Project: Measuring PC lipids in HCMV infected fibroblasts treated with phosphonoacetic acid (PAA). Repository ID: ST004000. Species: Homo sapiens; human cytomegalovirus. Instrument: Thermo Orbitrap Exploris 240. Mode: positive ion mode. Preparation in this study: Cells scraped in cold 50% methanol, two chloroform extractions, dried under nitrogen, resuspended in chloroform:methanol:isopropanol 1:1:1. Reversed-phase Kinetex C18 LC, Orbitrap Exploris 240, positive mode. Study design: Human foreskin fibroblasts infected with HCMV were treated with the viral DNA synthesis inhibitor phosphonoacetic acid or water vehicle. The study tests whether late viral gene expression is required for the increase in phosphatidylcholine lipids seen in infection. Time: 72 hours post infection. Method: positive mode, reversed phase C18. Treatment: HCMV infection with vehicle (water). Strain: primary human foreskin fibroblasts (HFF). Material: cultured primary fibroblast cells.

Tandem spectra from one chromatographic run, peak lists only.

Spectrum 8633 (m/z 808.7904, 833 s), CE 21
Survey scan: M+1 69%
154.9961:97 679.7639:94 705.6338:100

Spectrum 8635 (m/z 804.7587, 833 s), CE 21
127.1598:4 142.1591:14 289.6974:4 301.1405:6 369.3515:56 370.3532:5 413.2658:95 414.2693:100 415.2728:7 433.4725:3 614.7000:3 804.7602:10

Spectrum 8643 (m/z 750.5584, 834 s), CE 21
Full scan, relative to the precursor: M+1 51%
88.1120:100 750.5580:57

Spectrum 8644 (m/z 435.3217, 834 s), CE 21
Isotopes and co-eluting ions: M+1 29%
52.0132:23 140.0110:28 195.9789:24 210.0275:27 318.3650:24 383.9156:25 435.3250:100

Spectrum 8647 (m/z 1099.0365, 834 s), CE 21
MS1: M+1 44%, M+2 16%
160.8428:6 235.2445:5 566.2210:7 625.0076:8 666.6960:8 944.3738:8 1099.0331:100

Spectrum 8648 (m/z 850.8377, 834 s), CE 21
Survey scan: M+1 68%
102.1277:100 102.8643:18 149.9871:17 238.7843:16 296.2486:19 307.7260:16 406.8194:18 425.1591:18 577.5150:30 696.2628:18

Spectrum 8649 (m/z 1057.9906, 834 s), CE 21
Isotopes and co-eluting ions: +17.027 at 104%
119.0851:6 267.8180:6 277.2900:6 596.0590:6 681.7852:6 1057.9918:100

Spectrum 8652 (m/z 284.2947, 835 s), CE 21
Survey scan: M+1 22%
88.0758:1 284.2946:100

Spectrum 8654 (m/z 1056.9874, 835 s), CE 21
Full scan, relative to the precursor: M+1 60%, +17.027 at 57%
118.0543:4 185.9927:4 364.1278:4 377.6793:4 415.0452:4 552.3095:5 1056.9883:100

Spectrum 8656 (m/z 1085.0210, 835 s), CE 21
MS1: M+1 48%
157.1911:14 220.2674:12 273.7976:14 336.7089:11 345.1423:11 447.0600:11 712.1041:12 1085.0162:100

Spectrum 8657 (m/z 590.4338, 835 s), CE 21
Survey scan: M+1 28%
98.1002:15 102.1278:100 125.8892:15 348.2707:14 415.0996:15 444.8531:17 590.4293:29

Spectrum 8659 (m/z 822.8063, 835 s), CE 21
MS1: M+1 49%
109.0678:86 110.0845:91 111.9552:86 120.1551:89 243.8767:88 248.3103:100

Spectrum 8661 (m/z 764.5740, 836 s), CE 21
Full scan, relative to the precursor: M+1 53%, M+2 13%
102.1277:100 764.5741:35

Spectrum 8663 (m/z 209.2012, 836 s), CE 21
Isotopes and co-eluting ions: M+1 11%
149.0233:4 167.0339:1 209.2010:100

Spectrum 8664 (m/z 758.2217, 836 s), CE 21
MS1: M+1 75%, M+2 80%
149.0450:11 167.0555:4 184.0735:7 221.0843:9 239.0947:7 281.0513:17 299.0616:26 341.0168:6 355.0710:15 359.0279:11 415.0373:13 429.0879:16 503.1063:10 758.2211:100

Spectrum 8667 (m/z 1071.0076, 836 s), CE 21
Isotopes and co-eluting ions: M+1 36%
290.2196:10 292.9601:11 1003.9753:12 1035.3197:11 1071.0100:100

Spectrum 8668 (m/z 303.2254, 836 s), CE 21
88.1121:11 102.1277:100 237.1332:7

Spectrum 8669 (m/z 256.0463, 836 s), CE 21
88.0758:7 125.1073:13 157.0794:7 194.0094:73 256.0461:100

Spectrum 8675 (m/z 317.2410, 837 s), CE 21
89.8669:10 102.1276:100 166.1327:10 219.1038:10

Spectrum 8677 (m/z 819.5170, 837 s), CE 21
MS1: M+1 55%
150.1273:78 156.1753:100 208.8979:63 439.3224:90 466.2066:73 815.1725:92

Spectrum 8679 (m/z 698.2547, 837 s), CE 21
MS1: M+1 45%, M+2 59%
102.0604:13 203.0856:74 213.2051:14 221.0836:35 225.0429:25 239.0949:41 295.1028:34 298.0814:15 312.3241:13 369.1224:25 491.2670:16 698.2535:100

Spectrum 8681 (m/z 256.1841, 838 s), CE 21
88.0756:1 102.0913:1 125.1072:1 194.0093:5 256.1841:100

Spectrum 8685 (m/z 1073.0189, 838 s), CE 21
203.0856:95 374.3445:19 525.5081:18 679.4836:20 816.0795:17 850.5672:20 915.5730:22 1034.6611:19 1073.0212:100

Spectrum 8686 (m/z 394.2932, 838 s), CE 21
52.0092:42 63.9591:42 77.8757:44 144.8379:43 149.1900:41 150.0269:100 209.1170:85 231.9854:47 394.2977:56

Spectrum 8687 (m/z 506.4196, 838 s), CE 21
57.9239:49 80.1046:53 109.9493:65 116.1071:100 170.9514:64 235.7996:49 262.2564:59 275.8486:45

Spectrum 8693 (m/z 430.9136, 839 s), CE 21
60.0808:7 64.9774:9 158.9640:100 223.1032:3 294.9391:4 430.9157:14

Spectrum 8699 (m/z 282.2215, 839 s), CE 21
102.9118:3 181.9865:4 282.2217:100

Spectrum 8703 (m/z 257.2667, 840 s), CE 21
128.0465:1 192.7753:1 195.0129:2 257.2669:100

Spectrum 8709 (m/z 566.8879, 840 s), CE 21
64.9774:24 158.9641:100 203.0851:79 281.2952:24 282.2791:43 282.2972:21 283.2827:27 299.3059:41 300.3094:25 309.3278:23 310.3103:32 310.3305:26 311.3133:38 430.9143:39

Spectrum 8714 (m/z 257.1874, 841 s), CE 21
56.9206:1 57.0045:1 98.0182:1 120.9481:1 156.9793:1 179.8559:1 195.0126:3 196.0048:1 257.1874:100

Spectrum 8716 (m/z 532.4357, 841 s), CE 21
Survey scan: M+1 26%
62.9052:30 76.0764:26 130.8255:28 142.1225:100 143.8340:29 163.9033:32 184.7783:25 237.2731:31 444.7093:30 489.5906:28

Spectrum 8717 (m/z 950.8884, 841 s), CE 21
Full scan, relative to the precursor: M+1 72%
110.8470:12 123.1160:11 180.8943:10 189.1632:10 192.1297:11 201.1641:13 201.9194:12 623.5748:24 649.5913:70 651.6062:100 655.6024:11 938.2657:12 945.1484:13 950.8989:41

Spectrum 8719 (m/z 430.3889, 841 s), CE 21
60.0809:12 64.9774:13 98.1172:4 98.9843:4 158.9639:100 181.9228:4 311.2948:4 358.2330:4 430.3895:10

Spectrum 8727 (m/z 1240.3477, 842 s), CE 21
221.0845:32 223.0998:23 225.0434:52 225.2366:24 281.0510:33 299.0621:53 341.3868:23 355.0703:100 356.0718:29 420.3439:24 429.0882:27 742.0693:25 841.8383:23 1240.3434:47

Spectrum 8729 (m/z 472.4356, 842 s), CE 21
102.1278:100 145.1123:56 148.1180:61 152.9105:53 198.9441:51 349.2746:56 384.0285:50 387.4309:67

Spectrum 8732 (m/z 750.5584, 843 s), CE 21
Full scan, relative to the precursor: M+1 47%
88.1120:100 750.5583:55

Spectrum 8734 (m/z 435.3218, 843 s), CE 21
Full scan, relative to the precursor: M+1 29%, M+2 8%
54.8644:30 59.4678:29 65.4586:28 86.4410:26 106.5895:31 122.3886:31 126.2812:34 161.7456:28 164.1711:28 245.6351:26 254.3772:31 293.4237:34 352.8530:30 435.3255:100

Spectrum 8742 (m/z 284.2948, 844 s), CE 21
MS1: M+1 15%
284.0565:2 284.2946:100

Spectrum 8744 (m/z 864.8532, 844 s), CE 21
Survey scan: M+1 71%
102.1277:100 864.8574:5

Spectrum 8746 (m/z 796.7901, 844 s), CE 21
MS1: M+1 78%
86.9461:93 131.0605:89 150.9147:99 214.2438:100 227.2010:100 306.9600:100 351.0765:90

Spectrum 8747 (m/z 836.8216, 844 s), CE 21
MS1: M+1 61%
98.9309:52 156.1383:66 185.0081:51 230.2332:50 529.8281:54 538.3791:55 589.8536:57 705.8117:53 836.8162:100

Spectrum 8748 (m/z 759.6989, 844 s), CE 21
149.0451:5 184.0734:4 281.0505:4 299.0621:9 300.0627:4 356.0703:3 359.0284:4 360.0273:4 391.3561:8 415.0370:4 430.0903:4 431.0872:3 504.1061:4 759.6988:100

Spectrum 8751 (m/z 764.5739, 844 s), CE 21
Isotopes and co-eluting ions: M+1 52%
102.1277:100 764.5739:36

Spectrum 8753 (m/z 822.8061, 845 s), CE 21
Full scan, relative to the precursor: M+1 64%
125.1333:12 140.9093:11 150.8983:11 244.9048:11 292.0715:12 314.0304:11 822.8094:100

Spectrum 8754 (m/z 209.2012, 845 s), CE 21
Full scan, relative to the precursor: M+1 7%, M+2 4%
149.0233:4 167.0337:1 209.2011:100

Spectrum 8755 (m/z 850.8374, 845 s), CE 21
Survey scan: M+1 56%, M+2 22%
162.1005:28 165.8032:31 171.9749:32 290.2339:30 314.2342:31 542.9996:30 551.4971:45 577.5201:39 850.8337:100

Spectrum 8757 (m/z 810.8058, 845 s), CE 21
113.9890:72 121.9031:70 238.9904:68 279.3084:71 487.3326:80 808.4626:100

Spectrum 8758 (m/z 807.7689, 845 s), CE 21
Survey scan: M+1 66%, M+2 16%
102.1279:100 105.0295:56 110.9981:60 127.1423:68 138.1064:62 244.8614:66 263.2930:61 305.9795:74 382.9730:61 541.6436:65 615.6241:59

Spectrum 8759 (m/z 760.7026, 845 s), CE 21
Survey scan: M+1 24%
80.9479:7 149.0447:4 184.0735:24 221.0848:4 239.0948:5 281.0502:6 299.0615:11 300.0608:6 352.8969:4 391.3543:4 417.0358:5 430.0860:4 431.0857:4 760.7016:100

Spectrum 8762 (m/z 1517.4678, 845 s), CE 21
182.9954:7 203.0852:30 254.5399:8 369.3519:100 370.3553:40 494.2347:6 678.6232:7 780.7601:12 781.7593:15 846.5055:7 852.4213:8 1000.9313:8 1323.9547:8 1512.4497:9

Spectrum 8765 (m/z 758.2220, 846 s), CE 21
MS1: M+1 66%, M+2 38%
149.0449:8 184.0731:4 190.9198:3 221.0843:6 239.0946:6 281.0512:16 299.0613:27 341.0179:9 355.0699:16 359.0286:15 415.0365:16 429.0888:16 503.1064:9 758.2212:100

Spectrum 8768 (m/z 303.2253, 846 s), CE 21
88.1121:23 102.1278:100 237.1325:11 280.3033:9

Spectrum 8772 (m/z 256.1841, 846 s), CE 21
88.0757:1 125.1075:1 194.0092:5 256.1840:100

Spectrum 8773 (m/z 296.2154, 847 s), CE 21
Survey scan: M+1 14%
125.1073:22 207.1855:46 296.2154:100

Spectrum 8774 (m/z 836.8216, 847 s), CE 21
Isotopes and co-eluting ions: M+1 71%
96.8843:16 102.1277:100 119.9691:17 158.9642:45 269.7890:18 363.0706:18 430.9134:20 463.7358:18 503.2690:18 582.5584:19 661.4127:20

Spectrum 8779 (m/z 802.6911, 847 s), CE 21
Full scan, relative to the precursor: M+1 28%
140.1437:5 166.9760:4 194.1672:4 301.1435:5 413.2661:100 544.3124:4 610.9294:4 802.6914:71

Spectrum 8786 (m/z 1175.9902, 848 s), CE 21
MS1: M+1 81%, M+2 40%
193.9897:4 196.8695:3 200.1919:4 217.1272:4 301.1418:4 413.2662:100 477.8352:4 516.2315:3 528.2589:4 547.2784:4 571.7210:3 750.4594:4 963.2209:4 1122.7115:4

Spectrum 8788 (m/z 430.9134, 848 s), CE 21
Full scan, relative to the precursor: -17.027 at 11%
52.0194:3 54.9006:4 60.0809:10 64.9775:11 74.9885:3 140.0767:3 158.9641:100 311.2942:5 336.7414:3 375.3637:3 376.4625:3 377.7418:3 430.9139:13

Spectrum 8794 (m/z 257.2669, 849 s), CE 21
65.9612:1 97.9762:1 195.0123:3 196.0047:1 236.8680:1 239.1700:1 257.2669:100

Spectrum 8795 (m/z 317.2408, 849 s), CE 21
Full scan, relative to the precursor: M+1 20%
74.0611:11 100.8956:12 102.1277:100 102.1313:13 241.8212:11

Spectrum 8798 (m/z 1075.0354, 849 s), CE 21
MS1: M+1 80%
222.0246:27 241.7328:21 355.7758:22 413.2670:39 418.8910:30 505.6663:26 678.1386:21 685.4361:100 686.4375:38

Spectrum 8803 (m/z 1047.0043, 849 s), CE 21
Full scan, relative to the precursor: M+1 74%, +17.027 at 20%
137.1666:6 234.0679:5 283.1989:5 343.3846:6 354.3579:6 760.8904:6 1047.0084:100

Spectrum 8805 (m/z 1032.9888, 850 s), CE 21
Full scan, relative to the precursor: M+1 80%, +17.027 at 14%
127.9829:3 147.9115:3 363.4431:3 534.0856:3 719.1542:4 757.9432:4 998.3802:3 1032.9906:100

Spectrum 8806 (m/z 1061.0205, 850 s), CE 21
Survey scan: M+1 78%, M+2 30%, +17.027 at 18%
142.8225:6 206.0688:7 206.7930:7 268.9596:8 994.0552:8 1061.0155:100

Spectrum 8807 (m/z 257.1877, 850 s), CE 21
51.0175:1 112.8945:1 126.9572:1 141.0751:1 195.0125:3 203.0850:5 208.1101:1 257.1875:100

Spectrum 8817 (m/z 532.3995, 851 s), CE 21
134.1179:23 142.1226:100 260.1025:26 518.4490:26

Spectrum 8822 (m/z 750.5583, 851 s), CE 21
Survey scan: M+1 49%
88.1120:100 750.5581:53

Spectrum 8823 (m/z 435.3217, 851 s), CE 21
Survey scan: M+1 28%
52.4579:18 61.6600:17 62.3060:16 67.3120:15 68.3969:15 71.2422:16 90.2287:16 92.4805:20 102.3592:21 174.0973:16 181.3318:18 435.3247:100

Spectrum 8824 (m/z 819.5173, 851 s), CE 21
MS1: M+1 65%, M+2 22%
97.0958:63 156.1747:100 186.0002:61 188.0659:63 251.1600:63 487.9890:58 506.1482:61 630.2847:70 701.0049:59

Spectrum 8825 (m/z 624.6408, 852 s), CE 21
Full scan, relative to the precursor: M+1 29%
80.9478:7 88.1121:100 94.9255:6 221.0860:8 225.0435:10 295.1024:10 296.1010:6 299.3044:8 430.9134:6 505.2937:6 506.1431:6 537.5349:14 565.5648:15 624.6357:63

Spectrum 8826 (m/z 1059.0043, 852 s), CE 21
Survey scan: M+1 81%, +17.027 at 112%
166.0072:4 183.0567:4 873.2157:5 1059.0038:100

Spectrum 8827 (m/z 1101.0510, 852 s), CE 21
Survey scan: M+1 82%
243.7655:6 249.8825:6 322.3507:7 337.1888:6 365.2453:7 422.5036:6 1101.0494:100

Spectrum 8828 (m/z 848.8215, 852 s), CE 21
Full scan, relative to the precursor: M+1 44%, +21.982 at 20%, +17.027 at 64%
186.1856:100 222.7923:29 253.7205:36 431.7553:31 533.0659:29 622.7083:34 711.7289:31 711.8143:28

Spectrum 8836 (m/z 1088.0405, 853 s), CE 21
179.9179:15 216.0004:13 418.6712:13 421.4553:14 480.3264:13 488.6558:13 496.5112:13 555.0244:14 630.3145:13 667.5219:15 679.1559:14 716.0944:15 1088.0349:100

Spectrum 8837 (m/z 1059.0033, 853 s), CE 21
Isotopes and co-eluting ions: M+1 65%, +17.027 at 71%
137.9841:81 156.9719:83 175.1183:72 197.9080:76 435.8237:73 534.6573:79 1048.8456:100

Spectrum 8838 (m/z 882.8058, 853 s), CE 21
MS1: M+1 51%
154.0510:10 369.3512:100 388.2203:10 882.8085:38

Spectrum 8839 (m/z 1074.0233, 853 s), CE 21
208.8941:12 235.2435:10 417.3324:11 655.7311:11 708.9057:10 808.5870:11 1074.0249:100

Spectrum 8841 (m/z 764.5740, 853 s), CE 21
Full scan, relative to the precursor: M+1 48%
102.1276:100 764.5739:36

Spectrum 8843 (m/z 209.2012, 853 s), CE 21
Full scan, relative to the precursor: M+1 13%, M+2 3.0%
149.0233:4 167.0338:1 209.2010:100

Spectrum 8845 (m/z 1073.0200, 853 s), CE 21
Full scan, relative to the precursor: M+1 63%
153.0288:7 154.9482:7 168.9001:6 175.1838:7 220.9782:8 222.2108:7 583.1083:8 936.0166:8 1073.0193:100

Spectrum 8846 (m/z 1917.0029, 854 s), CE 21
158.9973:95 174.4578:98 175.1054:85 175.2123:85 187.1212:87 247.6329:99 266.3159:95 413.3399:96 503.4645:92 525.5070:98 563.2564:98 1408.8573:96 1721.1461:95 1778.3934:100

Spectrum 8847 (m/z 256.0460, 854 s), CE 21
194.0092:70 256.0459:100

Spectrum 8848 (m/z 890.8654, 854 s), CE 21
93.9909:26 95.9610:33 98.0501:27 102.1278:100 107.9233:28 176.8549:28 311.2935:38 376.8436:31 517.7354:33

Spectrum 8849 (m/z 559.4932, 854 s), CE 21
68.0909:49 91.0639:51 99.9351:42 102.8494:51 158.9641:100 170.1542:60 184.2126:51 356.8577:42 362.8698:48

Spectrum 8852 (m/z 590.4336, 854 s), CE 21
63.9457:10 102.1277:100 193.9460:11 202.0663:13 350.9400:11 427.0704:13 448.8319:11 463.4561:11 488.1253:12 590.4293:22

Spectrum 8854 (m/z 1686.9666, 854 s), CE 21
261.6355:66 304.5456:69 897.0933:100 915.7828:71 1060.3936:80 1083.1775:70

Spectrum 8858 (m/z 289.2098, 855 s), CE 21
88.1121:100 147.1307:13 193.9149:12 201.0695:16

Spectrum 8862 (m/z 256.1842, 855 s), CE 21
125.1072:1 157.0792:1 194.0093:5 256.1840:100

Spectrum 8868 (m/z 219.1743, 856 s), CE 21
83.9992:2 88.0346:2 214.7728:2 219.1743:100

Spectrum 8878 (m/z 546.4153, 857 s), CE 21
66.9791:51 137.8709:47 156.1384:100 279.1089:62 381.3214:62 469.8642:51

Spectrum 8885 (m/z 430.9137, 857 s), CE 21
60.0809:12 64.9774:13 98.9840:6 158.9640:100 189.8180:3 320.9184:4 430.9145:15
